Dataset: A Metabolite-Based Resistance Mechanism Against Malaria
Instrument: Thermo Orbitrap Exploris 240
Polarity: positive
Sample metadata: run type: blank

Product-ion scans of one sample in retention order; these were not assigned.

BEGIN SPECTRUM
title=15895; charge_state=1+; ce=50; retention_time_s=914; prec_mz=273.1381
MZ	INTENSITY
53.4708	665
61.1601	608
61.2348	600
63.1322	737
79.8658	627
95.1062	764
104.5268	672
168.0470	653
180.0801	1000
228.4307	936
END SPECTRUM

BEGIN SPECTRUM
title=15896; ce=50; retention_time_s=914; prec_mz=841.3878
MZ	INTENSITY
471.2227	1000
480.4687	972
END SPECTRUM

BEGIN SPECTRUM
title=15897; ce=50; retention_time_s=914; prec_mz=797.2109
MZ	INTENSITY
510.2084	1000
END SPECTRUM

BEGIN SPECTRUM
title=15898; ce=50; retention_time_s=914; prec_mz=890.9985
MZ	INTENSITY
408.7093	747
411.5227	659
418.2672	675
423.0985	628
426.2172	631
433.7641	615
435.3546	716
476.6631	638
485.0284	644
544.3839	606
576.0882	616
654.0981	1000
763.7218	762
END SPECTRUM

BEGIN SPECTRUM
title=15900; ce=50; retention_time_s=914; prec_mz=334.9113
MZ	INTENSITY
50.7139	1000
51.1215	875
53.8887	990
98.4861	826
213.4740	885
END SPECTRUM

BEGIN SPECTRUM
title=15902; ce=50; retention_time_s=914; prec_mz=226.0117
MZ	INTENSITY
68.8555	872
79.1065	926
81.0903	815
89.9501	1000
END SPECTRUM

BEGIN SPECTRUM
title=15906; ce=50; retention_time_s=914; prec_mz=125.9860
MZ	INTENSITY
41.3098	559
41.7514	490
53.4957	520
84.9598	1000
END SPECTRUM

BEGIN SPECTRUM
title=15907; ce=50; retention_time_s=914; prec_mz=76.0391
MZ	INTENSITY
55.8189	536
76.0395	1000
END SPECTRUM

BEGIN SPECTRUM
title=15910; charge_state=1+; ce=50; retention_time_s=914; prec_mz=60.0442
MZ	INTENSITY
42.0337	19
43.0178	398
60.0443	1000
END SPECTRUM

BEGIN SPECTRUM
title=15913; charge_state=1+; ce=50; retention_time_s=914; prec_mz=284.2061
MZ	INTENSITY
59.9410	889
71.5907	912
77.5257	863
153.4120	1000
238.7257	831
238.8935	973
END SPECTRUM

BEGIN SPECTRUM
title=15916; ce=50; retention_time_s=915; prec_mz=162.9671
MZ	INTENSITY
65.5531	824
73.2099	879
74.1466	902
92.1409	1000
104.9165	883
125.1779	877
137.8441	745
139.2575	828
147.8037	912
END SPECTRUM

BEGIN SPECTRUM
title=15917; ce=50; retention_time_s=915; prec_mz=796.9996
MZ	INTENSITY
84.0806	579
94.5637	659
110.0714	1000
170.1619	469
258.6113	531
END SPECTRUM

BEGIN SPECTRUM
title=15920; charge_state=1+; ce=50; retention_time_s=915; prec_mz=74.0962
MZ	INTENSITY
46.0650	100
74.0963	1000
END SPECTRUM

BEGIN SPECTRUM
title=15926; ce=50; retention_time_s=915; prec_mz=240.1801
MZ	INTENSITY
61.9351	722
118.1886	917
130.1442	782
205.3272	1000
END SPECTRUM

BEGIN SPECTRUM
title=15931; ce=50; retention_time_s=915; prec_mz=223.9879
MZ	INTENSITY
65.4882	1000
210.3857	967
END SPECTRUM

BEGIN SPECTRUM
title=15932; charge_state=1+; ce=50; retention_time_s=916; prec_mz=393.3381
MZ	INTENSITY
61.5589	276
89.6466	294
228.4204	338
237.9377	327
322.2522	1000
END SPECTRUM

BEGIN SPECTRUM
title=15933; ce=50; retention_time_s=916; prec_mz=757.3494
MZ	INTENSITY
84.6055	929
157.3908	1000
END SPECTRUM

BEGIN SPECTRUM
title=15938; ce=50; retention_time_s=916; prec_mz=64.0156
MZ	INTENSITY
40.0947	830
41.4448	789
42.2937	793
42.4310	867
42.4909	839
42.7574	737
43.5688	843
45.4521	733
48.7534	1000
53.0746	783
53.8992	896
54.8208	722
55.8095	860
61.2954	778
END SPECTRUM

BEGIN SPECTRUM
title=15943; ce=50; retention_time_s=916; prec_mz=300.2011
MZ	INTENSITY
90.0424	785
118.3069	904
138.6341	912
161.6285	944
205.9624	1000
END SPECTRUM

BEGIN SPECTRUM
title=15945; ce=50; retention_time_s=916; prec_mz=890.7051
MZ	INTENSITY
401.7439	914
410.6682	903
430.5304	846
440.6383	841
448.1761	906
538.7876	888
571.5600	983
571.7839	1000
621.4155	847
732.8481	843
800.5113	851
868.1379	878
878.5867	872
884.2411	964
END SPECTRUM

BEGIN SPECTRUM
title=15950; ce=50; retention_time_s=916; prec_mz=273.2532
MZ	INTENSITY
92.8505	969
105.9431	981
145.7610	1000
198.1552	997
END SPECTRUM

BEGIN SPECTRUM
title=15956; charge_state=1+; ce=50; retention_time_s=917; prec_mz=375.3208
MZ	INTENSITY
64.3270	812
82.3394	842
182.3662	848
333.2245	1000
END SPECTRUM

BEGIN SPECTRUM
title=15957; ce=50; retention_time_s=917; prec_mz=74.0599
MZ	INTENSITY
46.0650	1000
74.0603	92
END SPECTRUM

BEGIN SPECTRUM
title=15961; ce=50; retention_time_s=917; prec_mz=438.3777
MZ	INTENSITY
51.6142	790
106.9292	842
142.4862	851
287.9539	876
303.3439	1000
END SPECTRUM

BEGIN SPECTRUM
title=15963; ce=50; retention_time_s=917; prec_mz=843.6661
MZ	INTENSITY
90.9013	346
110.0713	1000
178.1846	316
230.8477	354
569.0073	291
END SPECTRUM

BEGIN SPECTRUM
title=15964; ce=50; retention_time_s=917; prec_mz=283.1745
MZ	INTENSITY
53.2732	763
53.3948	1000
107.9922	697
112.2911	761
117.8510	736
119.2951	743
254.5979	875
277.8239	731
END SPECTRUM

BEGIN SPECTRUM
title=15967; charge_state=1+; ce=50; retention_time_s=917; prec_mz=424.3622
MZ	INTENSITY
69.2354	733
78.6009	630
86.1863	687
111.6991	634
166.1064	674
214.2820	680
218.3259	833
238.4917	1000
END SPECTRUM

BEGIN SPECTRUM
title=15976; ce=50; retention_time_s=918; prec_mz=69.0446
MZ	INTENSITY
40.9853	76
69.0446	1000
END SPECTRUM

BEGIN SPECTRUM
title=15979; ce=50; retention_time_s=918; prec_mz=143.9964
MZ	INTENSITY
40.5658	392
41.2511	320
51.4854	404
72.0807	1000
92.0367	379
95.5771	367
104.3389	409
127.8704	374
END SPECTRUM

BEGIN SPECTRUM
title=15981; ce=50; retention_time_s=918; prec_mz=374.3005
MZ	INTENSITY
52.7845	904
65.4646	793
76.9440	758
77.8074	746
121.0040	807
309.6311	1000
END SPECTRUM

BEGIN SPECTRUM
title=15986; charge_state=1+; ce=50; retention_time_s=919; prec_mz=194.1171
MZ	INTENSITY
58.0651	396
107.0493	214
135.0441	1000
194.1175	876
END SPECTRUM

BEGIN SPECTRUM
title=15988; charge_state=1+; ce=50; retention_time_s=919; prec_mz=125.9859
MZ	INTENSITY
45.1296	451
46.5154	466
48.2884	450
58.7720	557
84.9597	1000
93.6321	465
116.1252	505
END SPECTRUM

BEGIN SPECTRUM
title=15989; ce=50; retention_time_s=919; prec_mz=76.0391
MZ	INTENSITY
51.9952	954
54.4800	1000
END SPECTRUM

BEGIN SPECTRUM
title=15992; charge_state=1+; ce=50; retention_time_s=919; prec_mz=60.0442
MZ	INTENSITY
42.0337	19
43.0178	378
60.0443	1000
END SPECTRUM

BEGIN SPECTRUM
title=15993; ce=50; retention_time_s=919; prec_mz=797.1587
MZ	INTENSITY
84.0805	592
86.0962	325
109.7685	299
110.0715	1000
133.7976	258
228.4202	314
END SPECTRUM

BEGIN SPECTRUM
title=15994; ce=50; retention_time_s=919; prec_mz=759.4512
MZ	INTENSITY
84.8480	783
110.0710	1000
127.5048	876
225.4771	949
END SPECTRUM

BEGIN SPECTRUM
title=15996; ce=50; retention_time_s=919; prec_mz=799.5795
MZ	INTENSITY
84.0806	752
86.0961	849
110.0714	1000
129.1022	870
END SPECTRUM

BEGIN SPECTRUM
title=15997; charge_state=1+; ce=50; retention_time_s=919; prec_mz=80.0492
MZ	INTENSITY
64.7479	166
80.0492	1000
END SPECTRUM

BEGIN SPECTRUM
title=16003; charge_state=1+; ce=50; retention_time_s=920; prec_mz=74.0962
MZ	INTENSITY
46.0650	103
74.0963	1000
END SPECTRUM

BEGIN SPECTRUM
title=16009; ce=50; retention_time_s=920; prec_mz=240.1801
MZ	INTENSITY
55.6327	829
71.6708	767
89.0595	1000
94.4929	871
95.9067	928
105.7380	848
208.6939	846
END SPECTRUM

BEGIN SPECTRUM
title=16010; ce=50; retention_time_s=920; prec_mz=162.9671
MZ	INTENSITY
62.9921	864
69.1131	922
80.0547	1000
END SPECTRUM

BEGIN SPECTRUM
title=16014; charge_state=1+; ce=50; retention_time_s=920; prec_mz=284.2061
MZ	INTENSITY
51.8424	896
55.8429	1000
58.3401	986
63.9572	959
137.0747	979
211.4478	884
END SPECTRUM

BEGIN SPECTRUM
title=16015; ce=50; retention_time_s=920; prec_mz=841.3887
MZ	INTENSITY
408.7444	779
501.7563	794
613.8006	873
632.3129	805
686.3986	1000
706.3742	842
END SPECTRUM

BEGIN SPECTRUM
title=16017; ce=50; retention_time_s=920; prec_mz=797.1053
MZ	INTENSITY
447.9366	993
456.0899	1000
788.4395	975
END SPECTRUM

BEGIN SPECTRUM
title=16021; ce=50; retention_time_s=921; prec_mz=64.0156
MZ	INTENSITY
40.6570	1000
END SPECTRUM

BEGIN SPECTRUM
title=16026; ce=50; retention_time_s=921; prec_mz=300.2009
MZ	INTENSITY
66.2829	616
67.0646	680
82.7228	596
94.5472	1000
100.0326	545
228.4298	846
265.5355	651
272.5897	669
END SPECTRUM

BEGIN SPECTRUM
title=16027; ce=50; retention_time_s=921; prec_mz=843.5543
MZ	INTENSITY
110.0711	1000
120.0811	604
133.8609	368
247.0150	524
303.0259	411
627.7249	488
END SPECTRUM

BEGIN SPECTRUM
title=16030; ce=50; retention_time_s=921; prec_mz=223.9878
MZ	INTENSITY
56.3382	893
106.1567	884
124.7080	1000
171.4856	844
180.4715	788
END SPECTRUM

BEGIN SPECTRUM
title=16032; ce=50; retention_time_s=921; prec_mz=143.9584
MZ	INTENSITY
72.0809	1000
83.7297	537
118.7484	554
END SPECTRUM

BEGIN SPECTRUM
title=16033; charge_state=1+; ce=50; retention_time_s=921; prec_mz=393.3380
MZ	INTENSITY
52.8038	358
53.8278	423
65.1147	344
115.7753	321
320.5607	309
322.2541	1000
END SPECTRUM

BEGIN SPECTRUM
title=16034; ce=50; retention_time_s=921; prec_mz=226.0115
MZ	INTENSITY
53.9423	822
114.2356	1000
118.5573	821
END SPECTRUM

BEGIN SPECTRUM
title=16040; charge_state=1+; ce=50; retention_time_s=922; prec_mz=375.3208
MZ	INTENSITY
50.8315	767
52.3585	1000
63.2919	831
78.4799	729
101.0076	708
126.7602	803
354.6288	776
361.2773	827
END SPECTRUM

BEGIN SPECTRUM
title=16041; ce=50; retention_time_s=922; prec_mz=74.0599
MZ	INTENSITY
46.0651	1000
74.0601	57
END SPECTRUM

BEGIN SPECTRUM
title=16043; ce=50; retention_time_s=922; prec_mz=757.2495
MZ	INTENSITY
102.8578	776
121.4188	766
230.7061	1000
662.6944	934
702.4578	896
END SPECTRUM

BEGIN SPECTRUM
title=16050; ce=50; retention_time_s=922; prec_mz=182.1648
MZ	INTENSITY
53.8229	978
57.2141	960
76.2218	921
101.9355	1000
END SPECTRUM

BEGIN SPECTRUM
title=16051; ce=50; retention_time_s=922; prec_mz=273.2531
MZ	INTENSITY
52.5605	720
75.8366	646
180.0809	1000
266.0663	622
END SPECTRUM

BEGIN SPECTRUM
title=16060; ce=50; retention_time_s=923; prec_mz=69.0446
MZ	INTENSITY
49.2661	92
56.6669	99
69.0446	1000
END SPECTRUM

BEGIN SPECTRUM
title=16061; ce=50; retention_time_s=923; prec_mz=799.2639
MZ	INTENSITY
423.2522	942
507.0999	1000
END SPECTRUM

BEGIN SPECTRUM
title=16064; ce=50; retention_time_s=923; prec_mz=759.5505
MZ	INTENSITY
95.9157	757
110.0713	1000
149.0439	743
287.9090	747
622.2920	847
END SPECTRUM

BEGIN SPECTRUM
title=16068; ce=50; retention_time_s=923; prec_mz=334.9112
MZ	INTENSITY
50.6804	842
106.8470	1000
140.5699	873
215.4951	967
313.3557	932
END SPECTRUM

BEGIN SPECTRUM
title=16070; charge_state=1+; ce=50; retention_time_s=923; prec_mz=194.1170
MZ	INTENSITY
58.0652	248
107.0492	213
135.0440	1000
194.1174	651
END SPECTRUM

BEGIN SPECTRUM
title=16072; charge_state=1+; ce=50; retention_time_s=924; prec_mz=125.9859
MZ	INTENSITY
40.1801	688
41.9007	664
53.1012	601
61.8036	696
69.1035	753
76.3597	786
78.4766	685
84.9597	1000
108.0446	837
END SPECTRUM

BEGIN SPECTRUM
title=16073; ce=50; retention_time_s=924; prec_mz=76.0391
MZ	INTENSITY
55.1926	648
65.5337	597
67.2294	588
76.0394	1000
END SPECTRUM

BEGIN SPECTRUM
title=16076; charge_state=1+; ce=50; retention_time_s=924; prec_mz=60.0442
MZ	INTENSITY
42.0337	18
43.0178	332
60.0443	1000
END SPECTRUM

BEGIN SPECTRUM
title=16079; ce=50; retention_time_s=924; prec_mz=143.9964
MZ	INTENSITY
63.0296	625
66.8365	569
72.0809	1000
102.7314	534
132.2371	698
END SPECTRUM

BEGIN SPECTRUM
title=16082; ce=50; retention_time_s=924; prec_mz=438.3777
MZ	INTENSITY
80.2576	811
114.6560	790
170.5789	1000
172.8327	873
225.6766	759
END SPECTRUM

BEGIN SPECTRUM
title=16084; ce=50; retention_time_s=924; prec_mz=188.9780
MZ	INTENSITY
53.2231	847
56.6202	1000
57.3689	960
61.8737	840
68.0886	863
END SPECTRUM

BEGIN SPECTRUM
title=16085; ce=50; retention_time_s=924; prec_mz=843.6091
MZ	INTENSITY
100.3122	260
110.0715	1000
114.2677	267
END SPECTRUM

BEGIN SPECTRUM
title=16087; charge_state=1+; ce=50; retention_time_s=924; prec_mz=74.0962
MZ	INTENSITY
46.0650	102
74.0963	1000
END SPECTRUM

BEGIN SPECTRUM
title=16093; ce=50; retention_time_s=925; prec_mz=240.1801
MZ	INTENSITY
74.6845	1000
148.7711	825
154.5234	839
199.6952	827
END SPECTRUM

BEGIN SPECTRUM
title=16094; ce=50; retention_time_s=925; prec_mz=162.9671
MZ	INTENSITY
42.0535	871
108.0430	1000
108.0518	912
155.9608	825
END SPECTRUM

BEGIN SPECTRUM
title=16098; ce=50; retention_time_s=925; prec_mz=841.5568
MZ	INTENSITY
407.7335	896
433.4908	917
451.6215	868
454.4100	828
489.5103	901
521.1474	831
542.0458	849
647.5097	828
687.4573	836
697.6609	1000
709.5656	915
723.7081	935
733.9320	890
760.4711	858
END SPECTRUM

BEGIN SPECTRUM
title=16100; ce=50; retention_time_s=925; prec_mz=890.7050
MZ	INTENSITY
1820.2345	973
4015.0996	1000
END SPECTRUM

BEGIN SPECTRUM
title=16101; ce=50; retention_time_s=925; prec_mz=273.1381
MZ	INTENSITY
51.5707	875
55.9256	859
61.9918	802
101.0966	873
107.6152	1000
136.4927	955
170.6610	864
END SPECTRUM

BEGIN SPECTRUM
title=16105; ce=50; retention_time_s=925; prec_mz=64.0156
MZ	INTENSITY
45.7016	1000
45.8032	917
END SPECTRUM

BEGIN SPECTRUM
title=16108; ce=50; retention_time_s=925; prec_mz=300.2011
MZ	INTENSITY
71.8848	947
107.8995	1000
115.0621	864
158.2067	974
166.1627	843
END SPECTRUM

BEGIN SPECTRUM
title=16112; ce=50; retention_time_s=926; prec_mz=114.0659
MZ	INTENSITY
44.0494	1000
58.0647	207
72.0807	350
114.0664	869
END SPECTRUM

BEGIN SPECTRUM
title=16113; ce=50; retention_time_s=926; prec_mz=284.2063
MZ	INTENSITY
50.9343	851
50.9609	826
83.0435	965
86.9677	913
125.1303	1000
155.0061	894
206.0475	970
227.0503	965
END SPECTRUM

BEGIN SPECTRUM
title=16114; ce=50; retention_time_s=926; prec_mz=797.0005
MZ	INTENSITY
84.0810	505
86.0958	381
105.4845	393
110.0713	1000
157.4697	316
161.6178	313
END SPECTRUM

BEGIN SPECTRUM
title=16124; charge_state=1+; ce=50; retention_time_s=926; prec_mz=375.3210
MZ	INTENSITY
52.9727	915
59.9916	900
81.0648	864
86.9032	1000
END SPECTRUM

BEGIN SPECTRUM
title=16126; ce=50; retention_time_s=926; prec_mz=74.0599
MZ	INTENSITY
46.0651	1000
74.0600	61
END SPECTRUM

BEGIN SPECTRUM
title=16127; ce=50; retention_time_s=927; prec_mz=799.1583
MZ	INTENSITY
532.5417	1000
END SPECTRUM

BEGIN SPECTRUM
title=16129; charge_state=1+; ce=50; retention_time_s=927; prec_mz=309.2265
MZ	INTENSITY
59.0061	753
59.0492	1000
74.7311	734
94.4786	955
108.0302	732
END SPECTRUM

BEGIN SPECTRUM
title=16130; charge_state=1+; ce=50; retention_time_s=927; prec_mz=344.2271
MZ	INTENSITY
52.5280	863
80.2559	939
185.4016	953
216.7717	953
290.1772	1000
END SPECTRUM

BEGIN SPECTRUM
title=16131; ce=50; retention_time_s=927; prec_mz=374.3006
MZ	INTENSITY
80.4369	987
86.3272	1000
100.9676	913
118.8477	894
135.4227	913
END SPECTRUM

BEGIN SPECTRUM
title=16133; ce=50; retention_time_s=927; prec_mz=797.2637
MZ	INTENSITY
86.0961	440
96.0793	361
103.1068	380
110.0714	1000
129.0889	335
237.0472	313
249.0319	342
315.0416	372
356.3370	388
END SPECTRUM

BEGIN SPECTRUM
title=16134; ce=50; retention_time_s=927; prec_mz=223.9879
MZ	INTENSITY
49.9931	1000
67.3395	826
96.7451	959
129.4323	849
148.3618	795
151.6795	862
END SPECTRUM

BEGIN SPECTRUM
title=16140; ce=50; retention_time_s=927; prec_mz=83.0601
MZ	INTENSITY
42.0337	1000
83.0603	329
END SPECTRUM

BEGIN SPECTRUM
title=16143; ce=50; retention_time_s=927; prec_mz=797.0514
MZ	INTENSITY
84.0808	771
90.0624	337
110.0715	1000
385.1565	343
END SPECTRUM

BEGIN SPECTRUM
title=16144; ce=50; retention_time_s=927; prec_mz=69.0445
MZ	INTENSITY
40.5863	74
51.6159	84
54.8331	80
56.9378	87
57.4803	80
58.2402	82
59.7003	75
61.4594	78
62.3475	84
62.9571	83
65.8124	83
66.8693	95
67.2227	77
69.0446	1000
END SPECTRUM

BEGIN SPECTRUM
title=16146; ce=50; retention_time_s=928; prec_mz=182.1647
MZ	INTENSITY
83.6426	807
106.1598	1000
END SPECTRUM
